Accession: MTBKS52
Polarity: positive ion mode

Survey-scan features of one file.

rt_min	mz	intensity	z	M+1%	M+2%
17.28	129.991	2.1e1	-	-	-
17.28	583.506	2.0e1	-	-	-
17.29	539.534	4.2e1	-	-	-
17.29	491.426	1.9e1	-	-	-
17.29	406.334	1.7e1	-	-	-
17.29	170.102	1.3e1	-	-	-
17.29	394.364	1.0e1	-	-	-
17.30	656.604	4.1e1	-	-	-
17.30	716.699	3.7e1	-	-	-
17.30	629.567	3.6e1	-	-	-
17.30	572.525	3.4e1	-	-	-
17.30	102.090	3.4e1	-	-	-
17.30	673.651	3.1e1	-	-	-
17.30	508.497	3.0e1	-	-	-
17.30	555.579	2.3e1	-	-	-
17.30	136.026	2.1e1	-	-	-
17.30	685.640	2.1e1	-	-	-
17.30	711.696	1.8e1	-	-	-
17.31	579.558	4.9e1	-	-	-
17.31	537.518	4.1e1	-	-	-
17.31	714.665	3.6e1	-	-	-
17.31	559.495	3.2e1	-	-	-
17.31	413.277	2.7e1	-	-	-
17.31	493.452	2.4e1	-	-	-
17.31	171.159	1.7e1	-	-	-
17.31	451.407	1.0e1	-	-	-
17.32	226.957	3.5e1	-	-	-
17.32	520.487	3.4e1	-	-	-
17.32	569.582	3.4e1	-	-	-
17.32	443.341	3.2e1	-	-	-
17.32	509.479	2.6e1	-	-	-
17.32	526.437	2.0e1	-	-	-
17.33	601.553	4.8e1	-	-	-
17.33	587.525	4.4e1	-	-	-
17.33	573.509	4.4e1	-	-	-
17.33	671.633	2.9e1	-	-	-
17.33	265.967	2.6e1	-	-	-
17.33	465.412	1.6e1	-	-	-
17.34	546.506	4.1e1	-	-	-
17.34	519.462	2.9e1	-	-	-
17.34	217.113	2.4e1	-	-	-
17.34	215.126	2.0e1	-	-	-
17.35	627.562	3.1e1	-	-	-
17.35	494.475	2.3e1	-	-	-
17.36	182.194	4.2e1	-	-	-
17.36	628.576	4.2e1	-	-	-
17.36	553.546	3.9e1	-	-	-
17.36	483.467	1.7e1	-	-	-
17.36	476.420	1.2e1	-	-	-
17.36	461.394	1.2e1	-	-	-
17.36	362.928	9.1e0	-	-	-
17.37	680.686	4.7e1	-	-	-
17.37	600.555	3.0e1	-	-	-
17.37	482.470	2.7e1	-	-	-
17.37	504.441	2.0e1	-	-	-
17.37	326.882	1.4e1	-	-	-
17.38	661.645	4.7e1	-	-	-
17.38	647.623	4.6e1	-	-	-
17.38	637.642	4.1e1	-	-	-
17.38	669.618	3.8e1	-	-	-
17.38	684.641	3.0e1	-	-	-
17.38	521.475	3.0e1	-	-	-
17.38	557.480	2.6e1	-	-	-
17.38	598.523	2.2e1	-	-	-
17.38	489.423	1.5e1	-	-	-
17.38	749.783	9.1e0	-	-	-
17.39	704.696	4.2e1	-	-	-
17.39	586.530	3.7e1	-	-	-
17.39	553.558	3.5e1	-	-	-
17.39	555.565	2.6e1	-	-	-
17.39	681.615	2.3e1	-	-	-
17.39	581.582	4.7e1	-	-	-
17.39	649.636	4.3e1	-	-	-
17.39	561.512	4.2e1	-	-	-
17.39	599.541	3.8e1	-	-	-
17.39	612.524	2.3e1	-	-	-
17.39	764.524	1.4e1	-	-	-
17.39	502.428	1.3e1	-	-	-
17.40	535.497	3.3e1	-	-	-
17.40	685.658	2.8e1	-	-	-
17.40	111.020	7.1e0	-	-	-
17.41	635.623	4.9e1	-	-	-
17.41	617.580	4.6e1	-	-	-
17.41	672.636	4.6e1	-	-	-
17.41	718.705	3.9e1	-	-	-
17.41	265.969	3.1e1	-	-	-
17.41	498.509	2.6e1	-	-	-
17.41	491.440	1.9e1	-	-	-
17.42	524.523	4.4e1	-	-	-
17.42	675.657	4.2e1	-	-	-
17.42	487.378	2.5e1	-	-	-
17.43	534.505	4.4e1	-	-	-
17.43	553.546	3.7e1	-	-	-
17.43	507.474	2.8e1	-	-	-
17.43	655.598	2.8e1	-	-	-
17.43	525.508	2.8e1	-	-	-
17.44	575.534	4.5e1	-	-	-
17.44	217.108	3.7e1	-	-	-
17.44	556.580	2.9e1	-	-	-
17.44	504.450	2.0e1	-	-	-
